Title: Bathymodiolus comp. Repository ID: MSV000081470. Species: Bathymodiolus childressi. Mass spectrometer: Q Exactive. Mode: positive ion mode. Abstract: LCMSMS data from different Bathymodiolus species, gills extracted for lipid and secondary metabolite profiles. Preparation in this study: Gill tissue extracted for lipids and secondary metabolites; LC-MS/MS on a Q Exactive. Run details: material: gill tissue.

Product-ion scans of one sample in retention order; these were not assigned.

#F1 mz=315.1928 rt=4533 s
# TALL
254.212 / 254.248 / 269.267
# SHORT
51.941 / 62.982 / 66.977 / 70.066 / 80.948 / 84.081 / 90.977 / 102.949 / 116.964 / 144.995 / 163.006 / 197.920 / 218.191 / 240.233 / 255.158 / 255.215 / 255.251 / 268.264 / 270.243 / 270.270 / 308.808

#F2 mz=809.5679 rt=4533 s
# TALL
90.977 / 146.982 / 158.964 / 184.074 / 216.922 / 226.952 / 735.531
# MEDIUM
80.948 / 179.032 / 218.920 / 244.069 / 287.089 / 736.534
# SHORT
62.983 / 82.945 / 86.097 / 198.957 / 206.894 / 245.076 / 332.838 / 342.868 / 352.897 / 383.183 / 625.529 / 626.519 / 690.325 / 777.549 / 779.556

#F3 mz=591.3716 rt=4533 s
# TALL
591.371
# MEDIUM
90.977
# SHORT
61.905 / 80.948 / 82.945 / 114.900 / 158.964 / 216.922 / 226.951 / 268.736 / 294.956 / 309.203 / 313.124 / 363.115 / 378.940 / 455.228 / 545.361

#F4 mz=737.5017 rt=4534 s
# TALL
737.503
# MEDIUM
90.977 / 226.951
# SHORT
80.948 / 84.990 / 86.097 / 146.982 / 158.964 / 164.008 / 198.957 / 198.975 / 216.924 / 227.959 / 338.697 / 350.366 / 412.656 / 441.859

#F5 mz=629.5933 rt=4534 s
# TALL
90.977 / 226.951 / 240.232 / 268.263 / 301.285
# MEDIUM
80.948 / 158.964 / 216.923 / 301.140 / 329.315
# SHORT
57.071 / 59.050 / 62.982 / 82.945 / 101.085 / 122.928 / 125.969 / 140.137 / 198.975 / 218.920 / 241.237 / 269.235 / 269.266 / 350.990

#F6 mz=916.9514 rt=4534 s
# TALL
90.977 / 158.964 / 216.923 / 226.952 / 381.870 / 395.886 / 409.901
# MEDIUM
80.948 / 146.982 / 337.845 / 413.899 / 456.790 / 470.805
# SHORT
82.945 / 86.097 / 198.957 / 198.974 / 218.919 / 319.835 / 333.849 / 351.860 / 352.895 / 364.867 / 427.914 / 440.794 / 454.807 / 498.834 / 761.429

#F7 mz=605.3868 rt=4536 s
# TALL
605.387
# MEDIUM
216.923
# SHORT
66.890 / 80.948 / 82.945 / 90.977 / 128.953 / 158.964 / 206.894 / 218.919 / 226.952 / 242.911 / 423.885 / 534.665

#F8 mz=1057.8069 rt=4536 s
# TALL
1057.810
# MEDIUM
90.977 / 158.964 / 226.951
# SHORT
80.949 / 82.946 / 167.981 / 197.231 / 198.976 / 216.923 / 331.728 / 455.554 / 496.848 / 513.173 / 515.268 / 529.055 / 763.460 / 786.521 / 796.523

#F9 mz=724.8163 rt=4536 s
# TALL
90.977 / 226.951 / 454.721 / 468.738 / 482.754 / 562.693 / 576.710
# MEDIUM
80.948 / 158.964 / 198.957 / 216.923 / 456.703 / 484.734 / 490.762 / 502.744 / 504.781 / 505.754 / 518.792 / 519.768 / 526.706 / 542.700 / 544.789 / 549.809 / 556.716 / 574.718 / 578.687 / 590.721 / 592.698

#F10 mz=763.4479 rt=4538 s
# TALL
198.974
# MEDIUM
90.977 / 226.951 / 763.443
# SHORT
80.948 / 82.945 / 120.967 / 146.982 / 158.964 / 164.008 / 176.993 / 199.978 / 216.923 / 216.984 / 218.920 / 299.196 / 435.189 / 487.242 / 509.224 / 621.488

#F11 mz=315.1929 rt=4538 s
# TALL
254.212 / 254.248 / 269.267
# SHORT
51.941 / 62.982 / 66.975 / 70.066 / 80.948 / 84.081 / 90.977 / 102.949 / 116.964 / 119.951 / 132.959 / 144.995 / 163.005 / 197.920 / 215.089 / 218.190 / 220.883 / 240.232 / 255.157 / 255.215 / 255.251 / 268.264 / 270.243 / 270.270 / 308.809

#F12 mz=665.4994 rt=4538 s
# TALL
148.013 / 540.475 / 558.485
# MEDIUM
90.977 / 130.003 / 198.956 / 226.951 / 548.679
# SHORT
62.983 / 80.948 / 158.964 / 216.922 / 541.482 / 559.488 / 562.692

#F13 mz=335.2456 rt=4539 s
# TALL
238.216 / 274.193 / 303.141
# MEDIUM
62.982 / 80.948 / 90.977 / 208.883 / 219.875 / 236.877 / 250.893 / 308.807 / 326.817
# SHORT
51.941 / 82.945 / 102.948 / 119.951 / 163.006 / 201.865 / 220.884 / 225.885 / 226.894 / 253.879 / 254.889 / 264.910 / 275.197 / 291.807 / 309.815 / 324.900

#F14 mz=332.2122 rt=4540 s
# TALL
332.212
# MEDIUM
270.270
# SHORT
80.948 / 91.055 / 98.985 / 240.269 / 268.263 / 269.267 / 271.273 / 322.902

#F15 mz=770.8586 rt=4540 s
# TALL
90.977 / 226.952 / 468.738 / 482.754 / 496.770
# MEDIUM
158.964 / 184.073 / 216.923 / 307.135 / 443.129 / 481.759 / 497.769 / 498.749 / 516.758 / 572.821
# SHORT
80.948 / 167.980 / 454.722 / 464.746 / 469.736 / 480.755 / 483.754 / 484.747 / 495.776 / 510.780 / 530.773 / 558.807 / 564.780

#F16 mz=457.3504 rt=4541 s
# TALL
457.351
# MEDIUM
129.052
# SHORT
59.050 / 80.948 / 90.977 / 107.967 / 158.965 / 220.884 / 236.877 / 247.909 / 250.894 / 254.925 / 261.921 / 264.911 / 265.919 / 268.906 / 275.940 / 276.946 / 280.942 / 294.956 / 295.929 / 308.938 / 308.973 / 309.942 / 312.968 / 326.817 / 339.813 / 350.987

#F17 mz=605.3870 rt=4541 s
# TALL
605.387
# MEDIUM
216.923
# SHORT
62.983 / 80.948 / 82.945 / 90.977 / 91.895 / 128.954 / 158.964 / 206.894 / 226.952 / 271.937 / 334.280 / 405.875 / 520.969

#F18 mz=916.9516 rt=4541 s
# TALL
90.977 / 158.964 / 216.922 / 226.952 / 381.870 / 395.888 / 409.904
# MEDIUM
80.948 / 198.975 / 337.845 / 454.806 / 498.836 / 512.853
# SHORT
82.945 / 99.138 / 146.982 / 167.980 / 198.957 / 218.920 / 319.834 / 351.861 / 362.927 / 364.741 / 396.887 / 456.787 / 470.808 / 499.840 / 886.675

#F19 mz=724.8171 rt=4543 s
# TALL
90.977 / 226.951 / 454.723 / 468.739 / 482.754 / 562.691 / 576.708
# MEDIUM
80.948 / 158.964 / 216.923 / 456.703 / 484.733 / 490.762 / 502.741 / 504.780 / 505.752 / 518.791 / 519.766 / 541.772 / 542.701 / 544.791 / 548.676 / 549.809 / 555.786 / 556.715 / 560.682 / 590.724 / 592.702

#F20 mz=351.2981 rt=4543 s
# TALL
290.245
# MEDIUM
274.979 / 351.298
# SHORT
139.016 / 196.975 / 272.982 / 291.249 / 292.262 / 336.275

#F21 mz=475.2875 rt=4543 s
# TALL
475.282
# SHORT
62.982 / 69.071 / 80.949 / 86.097 / 90.977 / 107.050 / 135.003 / 142.939 / 149.060 / 216.922 / 220.885 / 242.905 / 287.146 / 294.958 / 294.995 / 308.973 / 313.197 / 318.791 / 322.952 / 323.924 / 336.805 / 339.158 / 382.839 / 429.282 / 443.265

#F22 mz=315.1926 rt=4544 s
# TALL
254.212 / 254.248 / 269.267
# SHORT
58.066 / 62.982 / 66.977 / 70.066 / 80.948 / 84.081 / 90.977 / 102.948 / 116.964 / 144.995 / 163.006 / 197.920 / 208.883 / 215.089 / 240.232 / 255.157 / 255.215 / 255.251 / 268.263 / 270.243 / 270.271 / 308.809

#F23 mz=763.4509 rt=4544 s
# TALL
198.974
# MEDIUM
90.977 / 218.920 / 226.951 / 763.443
# SHORT
80.948 / 82.945 / 120.966 / 146.982 / 158.964 / 164.008 / 176.992 / 199.978 / 216.923 / 216.985 / 299.196 / 435.188 / 487.243 / 509.225 / 621.483

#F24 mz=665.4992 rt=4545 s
# TALL
148.013 / 540.475 / 558.486
# MEDIUM
90.977 / 130.003 / 158.964 / 198.957 / 226.952 / 541.479 / 559.487
# SHORT
80.949 / 216.923 / 218.920 / 548.675 / 562.691

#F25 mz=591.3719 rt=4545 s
# TALL
591.371
# MEDIUM
90.977
# SHORT
80.948 / 86.097 / 158.964 / 172.978 / 216.922 / 226.952 / 237.079 / 410.854 / 469.237 / 545.361

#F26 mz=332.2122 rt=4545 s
# TALL
332.212
# MEDIUM
270.270
# SHORT
80.948 / 91.055 / 98.985 / 132.959 / 268.263 / 269.267 / 271.273 / 272.221 / 322.902

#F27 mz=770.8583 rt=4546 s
# TALL
90.977 / 226.952 / 468.738 / 482.754 / 496.770
# MEDIUM
66.966 / 158.964 / 184.073 / 216.923 / 307.135 / 443.130 / 498.750 / 516.760 / 558.807 / 572.822
# SHORT
80.948 / 167.980 / 454.722 / 463.154 / 464.743 / 480.759 / 481.758 / 483.756 / 495.774 / 497.770 / 510.785 / 530.773 / 564.780

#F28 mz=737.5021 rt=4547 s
# TALL
737.503
# MEDIUM
90.977
# SHORT
59.924 / 61.932 / 62.889 / 62.983 / 80.948 / 134.075 / 142.939 / 158.964 / 164.008 / 198.959 / 198.976 / 213.946 / 216.923 / 218.920 / 226.951 / 278.277 / 324.040 / 339.160 / 465.758 / 494.736 / 625.251

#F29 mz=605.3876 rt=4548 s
# TALL
605.387
# MEDIUM
216.923
# SHORT
80.948 / 82.946 / 90.977 / 128.954 / 158.964 / 206.894 / 226.952 / 264.855 / 423.888 / 471.256

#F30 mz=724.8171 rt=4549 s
# TALL
90.977 / 454.722 / 468.738 / 482.754 / 576.707
# MEDIUM
80.948 / 158.964 / 198.957 / 216.923 / 226.951 / 440.706 / 484.732 / 502.745 / 504.777 / 505.752 / 518.793 / 519.766 / 526.708 / 541.773 / 542.699 / 544.790 / 548.677 / 549.813 / 555.790 / 556.720 / 562.693 / 578.685 / 590.722

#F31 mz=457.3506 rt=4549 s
# TALL
457.350
# MEDIUM
129.052
# SHORT
57.071 / 59.050 / 80.948 / 90.977 / 107.967 / 142.939 / 158.964 / 203.882 / 220.884 / 232.885 / 234.901 / 245.894 / 247.908 / 250.894 / 254.926 / 264.910 / 268.903 / 275.939 / 280.941 / 294.923 / 294.957 / 295.929 / 308.938 / 308.970 / 312.968 / 322.954

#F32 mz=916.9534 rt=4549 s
# TALL
90.977 / 158.964 / 216.923 / 226.952 / 381.871 / 395.887 / 409.902
# MEDIUM
80.948 / 319.834 / 333.850 / 337.844 / 351.859 / 367.857 / 456.787
# SHORT
146.982 / 198.975 / 364.738 / 396.766 / 410.907 / 413.897 / 427.910 / 454.810 / 468.822 / 484.820 / 498.833 / 526.872 / 826.340 / 864.443

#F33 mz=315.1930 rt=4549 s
# TALL
254.212 / 254.248 / 269.267
# SHORT
51.941 / 62.982 / 70.066 / 80.948 / 84.081 / 102.948 / 116.964 / 132.959 / 144.960 / 144.995 / 163.005 / 197.920 / 215.089 / 240.233 / 255.156 / 255.215 / 255.252 / 268.264 / 270.243 / 270.271 / 308.809

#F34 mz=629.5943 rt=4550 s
# TALL
90.977 / 240.232 / 268.264 / 301.285
# MEDIUM
80.949 / 158.964 / 216.923 / 226.951 / 301.141 / 329.316
# SHORT
59.050 / 82.946 / 104.992 / 111.007 / 218.920 / 238.061 / 241.235 / 269.267 / 272.721 / 359.973 / 430.767 / 460.272 / 599.290 / 610.594

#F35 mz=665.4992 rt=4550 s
# TALL
148.013 / 540.475 / 558.486
# MEDIUM
90.977 / 130.003 / 158.964 / 226.952 / 559.489
# SHORT
62.982 / 66.941 / 66.944 / 80.948 / 198.957 / 216.923 / 530.664 / 541.481 / 548.676 / 549.674 / 562.691

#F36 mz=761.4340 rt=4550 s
# TALL
198.974 / 226.951
# MEDIUM
90.977 / 216.923 / 761.434
# SHORT
80.948 / 158.964 / 164.008 / 176.993 / 216.985 / 297.180 / 299.196 / 352.897 / 433.173 / 435.188 / 485.228 / 487.245 / 507.209 / 509.225

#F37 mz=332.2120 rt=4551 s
# TALL
270.270 / 332.212
# MEDIUM
269.267
# SHORT
98.985 / 268.263 / 271.273

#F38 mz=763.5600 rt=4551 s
# TALL
198.974
# MEDIUM
90.977 / 216.985 / 226.952 / 763.565
# SHORT
80.949 / 120.966 / 146.982 / 158.964 / 164.009 / 176.993 / 199.979 / 216.923 / 218.920 / 299.196 / 435.188 / 487.244 / 509.228 / 622.488

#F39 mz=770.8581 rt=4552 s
# TALL
226.952 / 468.738 / 482.754 / 496.770
# MEDIUM
90.977 / 158.964 / 184.073 / 216.923 / 307.135 / 443.126 / 498.749 / 516.760 / 558.810 / 572.824
# SHORT
80.948 / 454.724 / 464.742 / 480.754 / 481.757 / 483.753 / 484.737 / 494.774 / 495.774 / 497.767 / 510.782 / 540.794 / 542.779 / 544.791

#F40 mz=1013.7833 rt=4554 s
# TALL
1013.784
# MEDIUM
90.977 / 226.951
# SHORT
78.055 / 80.949 / 146.982 / 158.964 / 185.990 / 198.975 / 216.922 / 218.921 / 342.871 / 344.740 / 348.408 / 352.897 / 383.181 / 402.822 / 588.093 / 761.441 / 800.548 / 826.551

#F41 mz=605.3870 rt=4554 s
# TALL
605.387
# MEDIUM
216.922
# SHORT
80.948 / 90.977 / 128.953 / 158.965 / 206.893 / 226.951 / 237.056 / 405.873

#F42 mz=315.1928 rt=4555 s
# TALL
254.212 / 254.248 / 269.267
# SHORT
51.941 / 57.936 / 62.983 / 66.975 / 66.979 / 70.066 / 80.948 / 84.081 / 90.977 / 102.949 / 114.949 / 116.964 / 144.995 / 163.006 / 197.921 / 218.190 / 240.232 / 255.157 / 255.216 / 255.251 / 259.850 / 268.264 / 270.243 / 270.271 / 308.809

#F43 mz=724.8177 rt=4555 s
# TALL
90.977 / 226.951 / 454.723 / 468.738 / 482.754 / 504.779 / 562.692 / 576.708
# MEDIUM
80.948 / 158.964 / 216.923 / 440.706 / 456.705 / 484.733 / 490.761 / 502.744 / 505.753 / 512.689 / 519.765 / 542.702 / 544.791 / 548.679 / 549.812 / 556.717 / 560.685 / 577.687 / 578.685 / 590.722

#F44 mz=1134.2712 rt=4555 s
# TALL
1134.272
# SHORT
80.949 / 90.977 / 146.982 / 158.964 / 167.980 / 198.975 / 216.924 / 218.920 / 226.951 / 665.829 / 687.480 / 740.774 / 768.491 / 796.519 / 879.816 / 1106.770 / 1120.682

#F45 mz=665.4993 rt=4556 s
# TALL
148.013 / 540.475 / 558.486
# MEDIUM
90.977 / 130.003 / 158.964 / 198.957 / 226.951 / 541.479 / 559.491
# SHORT
62.982 / 80.948 / 216.923 / 530.665 / 548.676 / 562.690

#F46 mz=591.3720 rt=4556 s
# TALL
591.371
# MEDIUM
90.977
# SHORT
57.071 / 72.045 / 75.887 / 80.002 / 80.948 / 82.945 / 158.963 / 216.922 / 226.951 / 387.009 / 545.360 / 546.362 / 559.332 / 575.505

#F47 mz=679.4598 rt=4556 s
# TALL
679.460
# MEDIUM
576.707
# SHORT
80.948 / 90.977 / 148.014 / 158.964 / 198.957 / 216.923 / 226.952 / 339.160 / 498.677 / 514.672 / 518.629 / 528.688 / 529.687 / 534.659 / 544.684 / 546.697 / 548.674 / 549.669 / 554.491 / 560.700 / 562.691 / 563.686 / 564.674 / 572.501 / 577.709 / 578.683

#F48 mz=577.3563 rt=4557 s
# TALL
577.354
# MEDIUM
90.977 / 158.964
# SHORT
62.014 / 62.982 / 80.948 / 82.945 / 108.964 / 188.927 / 198.956 / 216.921 / 218.919 / 226.952 / 236.907 / 250.009 / 294.955 / 363.883 / 383.017 / 383.178 / 429.281 / 487.322 / 505.335 / 517.330 / 571.892

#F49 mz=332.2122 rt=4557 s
# TALL
332.212
# MEDIUM
270.270
# SHORT
80.948 / 85.946 / 98.985 / 119.951 / 130.979 / 131.987 / 268.264 / 269.267 / 271.273 / 272.222 / 321.906 / 322.902

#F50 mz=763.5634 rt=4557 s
# TALL
198.974 / 763.563
# MEDIUM
90.977 / 226.951 / 271.094
# SHORT
80.949 / 120.967 / 146.982 / 158.964 / 164.008 / 176.993 / 216.923 / 216.985 / 218.919 / 243.063 / 257.079 / 272.098 / 299.196 / 435.192 / 487.244 / 509.221 / 747.532 / 748.536

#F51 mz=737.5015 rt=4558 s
# TALL
737.504
# MEDIUM
90.977 / 226.952
# SHORT
62.983 / 80.948 / 83.086 / 112.058 / 120.966 / 146.982 / 158.964 / 164.009 / 198.958 / 198.975 / 203.030 / 216.924 / 218.920 / 247.904 / 339.160 / 494.740 / 559.719
